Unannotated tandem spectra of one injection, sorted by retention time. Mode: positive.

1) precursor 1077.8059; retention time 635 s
1077.8003 -> I=999; 1030.8392 -> I=22; 883.7617 -> I=699; 882.7618 -> I=158; 855.7663 -> I=29; 850.7988 -> I=32; 577.5101 -> I=23; 217.0175 -> I=28; 195.0356 -> I=691; 116.9668 -> I=28

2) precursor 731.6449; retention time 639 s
731.6421 -> I=999; 729.2976 -> I=41; 391.4156 -> I=17; 184.0729 -> I=28; 133.0859 -> I=17; 59.0636 -> I=310

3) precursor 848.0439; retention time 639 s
830.8696 -> I=123; 602.5226 -> I=173; 602.5103 -> I=236; 601.5114 -> I=173; 578.5176 -> I=180; 577.5156 -> I=216; 575.5004 -> I=999; 574.5895 -> I=264; 574.5078 -> I=244; 574.4832 -> I=338; 573.4858 -> I=120; 551.4915 -> I=216; 550.4830 -> I=507; 549.4923 -> I=672

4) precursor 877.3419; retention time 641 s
860.7740 -> I=61; 859.7737 -> I=36; 604.5347 -> I=474; 603.5303 -> I=813; 580.5347 -> I=102; 579.5311 -> I=155; 578.5182 -> I=557; 577.5147 -> I=999; 576.5057 -> I=113; 575.5018 -> I=164; 265.2529 -> I=55

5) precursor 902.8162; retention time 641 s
902.8089 -> I=556; 899.9190 -> I=66; 885.7866 -> I=332; 629.5484 -> I=246; 605.5436 -> I=471; 605.3333 -> I=60; 605.1411 -> I=103; 604.9312 -> I=72; 603.5290 -> I=999; 601.5143 -> I=560; 577.5165 -> I=155; 575.5020 -> I=107; 339.2899 -> I=71; 265.2529 -> I=76

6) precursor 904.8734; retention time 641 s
901.9166 -> I=50; 887.7954 -> I=222; 631.5579 -> I=96; 630.5531 -> I=72; 607.5558 -> I=350; 606.5534 -> I=313; 605.5385 -> I=999; 604.5352 -> I=971; 603.5286 -> I=686; 602.5212 -> I=362; 601.5173 -> I=123; 579.5238 -> I=45; 578.5204 -> I=42; 577.5110 -> I=50

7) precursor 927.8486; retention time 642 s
910.7887 -> I=363; 628.5341 -> I=361; 627.5320 -> I=164; 626.5175 -> I=362; 625.5197 -> I=166; 606.5512 -> I=999; 605.5476 -> I=558; 580.5362 -> I=78; 341.3051 -> I=68; 339.2881 -> I=55; 288.2401 -> I=59; 287.2379 -> I=125; 269.2255 -> I=72; 203.1798 -> I=71

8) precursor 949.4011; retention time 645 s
949.3989 -> I=999; 646.9381 -> I=24; 645.9412 -> I=123; 644.9418 -> I=338; 614.8934 -> I=12; 613.8845 -> I=73; 612.8904 -> I=85; 612.8677 -> I=50; 611.8892 -> I=18

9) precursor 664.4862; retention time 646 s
647.5494 -> I=100; 629.5314 -> I=152; 608.4072 -> I=77; 608.3843 -> I=120; 552.3449 -> I=43; 496.2694 -> I=54; 440.2033 -> I=106; 369.3498 -> I=999; 243.2163 -> I=39; 233.2272 -> I=37; 135.1179 -> I=37

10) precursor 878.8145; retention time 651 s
878.8099 -> I=580; 875.9983 -> I=74; 861.7888 -> I=101; 607.5521 -> I=38; 607.1615 -> I=58; 605.5458 -> I=999; 581.1135 -> I=42; 579.5298 -> I=876; 579.0917 -> I=44; 578.5283 -> I=45; 577.5148 -> I=982; 551.5030 -> I=91; 265.2535 -> I=61; 239.2375 -> I=43

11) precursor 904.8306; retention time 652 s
904.8245 -> I=590; 901.9317 -> I=65; 887.8029 -> I=187; 631.5626 -> I=396; 607.5517 -> I=132; 607.3544 -> I=46; 607.1603 -> I=93; 606.9518 -> I=60; 606.5867 -> I=51; 605.5453 -> I=999; 603.5303 -> I=894; 577.5163 -> I=365; 339.2901 -> I=41; 265.2530 -> I=75

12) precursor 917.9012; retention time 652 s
900.8049 -> I=89; 899.8969 -> I=999; 620.5681 -> I=224; 619.5612 -> I=119; 618.5495 -> I=914; 617.5471 -> I=420; 616.5334 -> I=154; 615.6272 -> I=91; 615.5386 -> I=89; 613.8892 -> I=265; 604.5383 -> I=545; 603.5350 -> I=298; 264.2672 -> I=94; 59.0625 -> I=184

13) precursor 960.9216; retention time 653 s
943.8101 -> I=620; 737.6436 -> I=999; 673.5212 -> I=173; 645.5247 -> I=145; 441.3747 -> I=39; 415.3579 -> I=62; 100.1132 -> I=387; 83.0872 -> I=30

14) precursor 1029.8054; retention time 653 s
969.8151 -> I=48; 969.7831 -> I=104; 930.9045 -> I=49; 924.8987 -> I=49; 909.7852 -> I=174; 884.7802 -> I=58; 884.7587 -> I=67; 883.7804 -> I=68; 883.7443 -> I=57; 867.8155 -> I=42; 835.5753 -> I=41; 605.5752 -> I=35; 195.0354 -> I=999; 116.9676 -> I=58

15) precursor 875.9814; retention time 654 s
858.7558 -> I=173; 604.5350 -> I=75; 603.5380 -> I=92; 602.5203 -> I=999; 601.5169 -> I=370; 578.5176 -> I=863; 577.5157 -> I=586; 576.5046 -> I=963; 575.5021 -> I=461

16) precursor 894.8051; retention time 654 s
883.7704 -> I=241; 859.7204 -> I=97; 621.5766 -> I=267; 620.5663 -> I=180; 607.5527 -> I=756; 606.5464 -> I=754; 605.5487 -> I=182; 595.5519 -> I=859; 594.5502 -> I=781; 593.5410 -> I=999; 592.5328 -> I=884; 591.5320 -> I=185; 579.5292 -> I=110; 577.5171 -> I=90

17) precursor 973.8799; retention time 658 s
973.8927 -> I=999; 973.8708 -> I=54; 971.9247 -> I=12; 956.8480 -> I=36; 956.8119 -> I=36; 937.5023 -> I=36; 676.6423 -> I=111; 675.6307 -> I=50; 675.6087 -> I=50; 674.6168 -> I=10; 673.6090 -> I=60; 604.5127 -> I=48; 195.0381 -> I=41; 59.0625 -> I=42

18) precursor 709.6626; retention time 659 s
709.6607 -> I=999; 701.4662 -> I=27; 700.9485 -> I=13; 649.5513 -> I=17; 629.5028 -> I=12; 594.5394 -> I=36; 551.8842 -> I=12; 409.3699 -> I=13; 384.3698 -> I=13; 369.3541 -> I=53; 287.2809 -> I=17; 195.0395 -> I=21; 133.0858 -> I=27; 59.0632 -> I=350

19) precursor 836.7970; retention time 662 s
836.7938 -> I=705; 819.7808 -> I=152; 591.5671 -> I=48; 577.5156 -> I=175; 565.5526 -> I=104; 563.5364 -> I=999; 551.5030 -> I=63; 537.5231 -> I=617

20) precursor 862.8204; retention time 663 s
862.8129 -> I=999; 845.7855 -> I=186; 603.5316 -> I=99; 591.5661 -> I=84; 589.5528 -> I=986; 577.5149 -> I=167; 575.5028 -> I=123; 565.5530 -> I=467; 563.5363 -> I=923; 561.5215 -> I=78

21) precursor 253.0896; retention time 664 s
253.0894 -> I=125; 195.0372 -> I=999; 134.9791 -> I=59; 116.9691 -> I=707; 59.0635 -> I=422

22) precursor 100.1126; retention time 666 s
100.1143 -> I=531; 83.0876 -> I=700; 55.0575 -> I=999

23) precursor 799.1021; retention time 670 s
799.0994 -> I=182; 605.0722 -> I=318; 587.0603 -> I=46; 411.0459 -> I=999; 217.0180 -> I=571

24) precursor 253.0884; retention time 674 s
253.0912 -> I=107; 195.0370 -> I=999; 152.9895 -> I=35; 134.9789 -> I=66; 116.9686 -> I=737; 114.9519 -> I=30; 59.0634 -> I=428

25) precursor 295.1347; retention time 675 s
295.1365 -> I=35; 237.0838 -> I=935; 195.0367 -> I=999; 134.9792 -> I=66; 116.9686 -> I=544

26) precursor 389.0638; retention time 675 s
389.0645 -> I=70; 371.0552 -> I=203; 195.0369 -> I=999; 134.9789 -> I=42; 116.9687 -> I=278

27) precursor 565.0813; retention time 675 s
565.0823 -> I=90; 371.0550 -> I=999; 353.0421 -> I=31; 329.0074 -> I=123; 310.9976 -> I=48; 195.0343 -> I=288; 116.9684 -> I=34

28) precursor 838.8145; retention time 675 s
838.8024 -> I=449; 821.7985 -> I=102; 778.6201 -> I=37; 579.5335 -> I=62; 565.5493 -> I=999; 551.5063 -> I=129; 537.5222 -> I=147

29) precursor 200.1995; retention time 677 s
200.2018 -> I=904; 183.1064 -> I=38; 159.0312 -> I=74; 159.0022 -> I=87; 140.0050 -> I=170; 129.1142 -> I=33; 114.0913 -> I=81; 98.9769 -> I=999; 71.9553 -> I=39; 71.0868 -> I=32; 54.9895 -> I=68

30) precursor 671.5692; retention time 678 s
654.5305 -> I=53; 550.6275 -> I=57; 397.3789 -> I=35; 370.3550 -> I=999; 369.3521 -> I=802; 287.2746 -> I=32; 215.1829 -> I=30; 147.1156 -> I=39

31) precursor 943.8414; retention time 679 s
926.8560 -> I=572; 672.6204 -> I=118; 670.6154 -> I=303; 669.6291 -> I=98; 669.6006 -> I=70; 646.6193 -> I=892; 645.6174 -> I=390; 644.5978 -> I=999; 643.6051 -> I=544; 602.5209 -> I=147; 601.5112 -> I=124; 576.5005 -> I=56; 369.3537 -> I=67; 59.0631 -> I=82

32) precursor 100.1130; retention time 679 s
100.1134 -> I=637; 83.0876 -> I=821; 55.0571 -> I=999; 53.0422 -> I=33

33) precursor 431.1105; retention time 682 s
431.1115 -> I=85; 237.0827 -> I=999; 195.0362 -> I=701; 134.9796 -> I=34; 116.9682 -> I=177

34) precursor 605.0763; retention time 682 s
605.0757 -> I=119; 411.0483 -> I=818; 217.0175 -> I=999

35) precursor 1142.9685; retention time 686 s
1142.9711 -> I=187; 1125.9398 -> I=114; 445.3684 -> I=141; 429.3727 -> I=999

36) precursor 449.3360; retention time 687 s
431.4170 -> I=105; 390.0690 -> I=72; 387.0920 -> I=60; 387.0777 -> I=100; 361.0220 -> I=104; 345.0031 -> I=75; 284.8812 -> I=82; 255.0933 -> I=115; 254.0995 -> I=146; 253.1005 -> I=77; 197.0456 -> I=122; 196.0326 -> I=85; 195.0364 -> I=419; 59.0629 -> I=999

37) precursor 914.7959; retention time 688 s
914.7913 -> I=999; 897.7807 -> I=7; 897.7449 -> I=9; 615.5119 -> I=6; 486.4271 -> I=190; 429.3737 -> I=86; 165.0905 -> I=132

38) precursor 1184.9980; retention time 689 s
1184.9943 -> I=999; 973.0546 -> I=32; 797.0464 -> I=15; 503.4268 -> I=15; 487.3814 -> I=37; 446.3714 -> I=119; 445.3653 -> I=148; 430.3743 -> I=306; 429.3729 -> I=485

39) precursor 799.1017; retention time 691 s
799.1022 -> I=200; 605.0714 -> I=369; 587.0599 -> I=49; 411.0471 -> I=999; 393.0359 -> I=31; 217.0182 -> I=575

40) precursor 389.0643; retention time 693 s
389.0633 -> I=66; 371.0539 -> I=213; 195.0366 -> I=999; 134.9788 -> I=43; 116.9684 -> I=283

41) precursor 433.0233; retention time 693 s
433.0294 -> I=515; 416.2650 -> I=103; 372.9434 -> I=106; 347.9527 -> I=94; 314.9886 -> I=122; 263.0499 -> I=105; 239.0861 -> I=207; 239.0007 -> I=999; 238.0864 -> I=268; 237.0847 -> I=144; 217.0197 -> I=110; 196.0383 -> I=116; 195.0362 -> I=351; 116.9673 -> I=92

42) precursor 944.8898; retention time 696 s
944.8868 -> I=999; 927.8672 -> I=134; 673.6478 -> I=35; 671.6283 -> I=210; 671.5707 -> I=43; 647.6309 -> I=478; 645.6173 -> I=536; 601.5153 -> I=105; 575.5042 -> I=38; 369.3499 -> I=18

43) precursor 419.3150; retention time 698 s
419.3127 -> I=999; 384.3160 -> I=121; 383.3345 -> I=129; 314.9851 -> I=430; 299.0079 -> I=145; 275.1669 -> I=167; 237.0800 -> I=107; 225.1540 -> I=103; 217.0177 -> I=112; 195.0364 -> I=369; 149.0228 -> I=828; 127.1455 -> I=165; 85.1015 -> I=132; 71.0874 -> I=171

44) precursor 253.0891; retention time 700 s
253.0901 -> I=117; 195.0368 -> I=999; 134.9790 -> I=65; 116.9687 -> I=735; 59.0635 -> I=423

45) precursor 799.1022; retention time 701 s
799.0971 -> I=203; 605.0726 -> I=350; 587.0625 -> I=48; 411.0462 -> I=999; 217.0180 -> I=583

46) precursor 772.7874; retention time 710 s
772.7858 -> I=999; 755.7601 -> I=910; 643.6349 -> I=38; 492.5503 -> I=63; 475.5221 -> I=405; 279.2326 -> I=37; 184.0731 -> I=86; 125.1330 -> I=32; 97.1013 -> I=27

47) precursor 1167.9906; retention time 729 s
1167.9950 -> I=813; 503.4212 -> I=52; 445.3658 -> I=374; 429.3718 -> I=999

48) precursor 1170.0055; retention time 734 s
1170.0034 -> I=999; 504.4183 -> I=23; 503.4207 -> I=15; 488.4331 -> I=18; 447.3720 -> I=39; 446.3708 -> I=121; 445.3676 -> I=131; 431.3783 -> I=116; 430.3766 -> I=375; 429.3723 -> I=434

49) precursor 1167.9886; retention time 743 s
1167.9993 -> I=779; 503.4200 -> I=36; 445.3670 -> I=297; 429.3728 -> I=999

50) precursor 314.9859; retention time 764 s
314.9903 -> I=999; 298.2737 -> I=115; 298.2438 -> I=93; 256.9645 -> I=168; 254.9915 -> I=192; 254.9751 -> I=159; 242.1888 -> I=96; 232.9919 -> I=351; 232.9342 -> I=66; 227.0220 -> I=150; 195.0117 -> I=75; 149.0579 -> I=91; 116.9685 -> I=66; 59.0636 -> I=67

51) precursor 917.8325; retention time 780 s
917.8221 -> I=999; 882.5723 -> I=10; 882.5347 -> I=5; 857.5208 -> I=18; 852.5048 -> I=8; 840.4861 -> I=7; 835.6813 -> I=8; 835.6446 -> I=8; 832.5912 -> I=21; 822.4744 -> I=14; 750.4712 -> I=6; 613.9114 -> I=7; 59.0626 -> I=53

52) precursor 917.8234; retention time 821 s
917.8215 -> I=999; 882.5756 -> I=7; 882.5528 -> I=9; 857.8773 -> I=5; 852.5197 -> I=16; 832.5720 -> I=27; 822.5009 -> I=9; 822.4771 -> I=15; 613.8981 -> I=13; 59.0627 -> I=59

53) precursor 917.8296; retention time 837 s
917.8238 -> I=999; 857.8088 -> I=6; 832.6091 -> I=7; 832.5801 -> I=10; 832.5536 -> I=9; 59.0630 -> I=52

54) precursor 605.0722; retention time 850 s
605.0764 -> I=105; 411.0470 -> I=786; 217.0174 -> I=999

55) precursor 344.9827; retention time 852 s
344.9846 -> I=906; 328.0816 -> I=481; 285.0669 -> I=92; 263.0136 -> I=127; 262.9821 -> I=999; 241.0728 -> I=128; 225.0048 -> I=121; 216.0271 -> I=65; 199.0260 -> I=128; 181.0157 -> I=448; 180.9790 -> I=99; 165.0037 -> I=60; 104.9928 -> I=277; 59.0626 -> I=89

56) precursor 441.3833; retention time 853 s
424.2547 -> I=375; 383.3051 -> I=812; 381.0148 -> I=937; 380.9521 -> I=561; 364.1985 -> I=528; 359.2361 -> I=290; 321.2088 -> I=287; 321.0497 -> I=332; 261.0289 -> I=999; 259.0695 -> I=351; 232.9897 -> I=305; 217.0165 -> I=514; 195.0348 -> I=325; 59.0630 -> I=610

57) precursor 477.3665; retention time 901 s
477.3704 -> I=999; 417.0566 -> I=449; 416.9867 -> I=307; 398.9715 -> I=144; 372.9930 -> I=116; 372.9352 -> I=139; 356.9967 -> I=193; 345.0942 -> I=134; 314.9857 -> I=160; 283.2182 -> I=152; 254.8969 -> I=115; 217.0207 -> I=195; 195.0351 -> I=307; 59.0628 -> I=481

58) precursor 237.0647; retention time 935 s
195.0366 -> I=733; 134.9790 -> I=88; 116.9688 -> I=999; 114.9528 -> I=48; 88.9377 -> I=67

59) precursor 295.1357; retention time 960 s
295.1360 -> I=41; 237.0833 -> I=999; 195.0361 -> I=963; 134.9784 -> I=67; 116.9682 -> I=554

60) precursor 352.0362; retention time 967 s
311.0147 -> I=85; 293.0041 -> I=683; 292.0184 -> I=68; 250.9928 -> I=211; 232.9825 -> I=999; 232.9215 -> I=44; 195.0366 -> I=42; 148.8885 -> I=280; 146.8724 -> I=199; 59.0622 -> I=40

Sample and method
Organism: Homo sapiens
Run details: clinical group: healthy control; method: positive mode QTOF; material: fasted plasma
Data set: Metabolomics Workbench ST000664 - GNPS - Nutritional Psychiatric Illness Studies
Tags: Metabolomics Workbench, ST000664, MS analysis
